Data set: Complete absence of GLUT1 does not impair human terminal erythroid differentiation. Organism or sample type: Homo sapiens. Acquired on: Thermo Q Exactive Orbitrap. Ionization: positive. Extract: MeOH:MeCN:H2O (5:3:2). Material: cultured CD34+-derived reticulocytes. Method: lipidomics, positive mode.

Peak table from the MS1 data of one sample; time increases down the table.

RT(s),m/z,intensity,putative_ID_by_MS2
159,934.6382,1.7e7,
159,975.6645,9.7e6,
159,477.3683,1.3e6,
159,776.2306,1.0e6,
159,808.5109,8.2e5,PS 38:6; C44H74NO10P [M+H]+
159,859.5309,4.4e5,
159,719.5681,2.7e5,
160,784.5107,1.6e6,PS 36:4; C42H74NO10P [M+H]+
160,834.5261,1.2e6,
160,876.5578,8.1e5,
160,599.5023,7.8e5,
160,802.5936,6.4e5,
160,687.5423,3.5e5,SM 33:2;O2; C38H75N2O6P [M+H]+
160,717.5528,2.7e5,
161,675.5422,3.0e7,SM 32:1;O2; C37H75N2O6P [M+H]+
161,810.5261,5.7e6,
161,697.5239,1.3e6,
161,153.1385,8.7e5,
161,625.5178,6.2e5,
161,800.5782,5.4e5,
161,902.5732,4.3e5,PI 38:5; C47H81O13P [M+NH4]+
161,366.3725,3.0e5,
161,433.3306,2.7e5,
163,832.5085,3.2e5,
164,701.5579,3.0e7,SM 34:2;O2; C39H77N2O6P [M+H]+
164,759.6111,4.8e5,
164,828.5521,4.5e5,PC 40:9; C48H78NO8P [M+H]+
164,704.5209,3.9e5,
164,806.5543,2.3e5,
165,429.3722,4.5e6,C29H49O2+
165,774.5631,4.1e5,
167,689.5579,1.3e7,
167,836.5416,9.6e6,PS 40:6; C46H78NO10P [M+H]+
167,730.5364,3.2e6,PC 32:2; C40H76NO8P [M+H]+
167,754.5366,1.3e6,
167,858.5237,5.2e5,
167,447.3462,4.6e5,
167,651.5340,3.4e5,
167,862.6055,2.1e5,
167,692.5213,2.1e5,
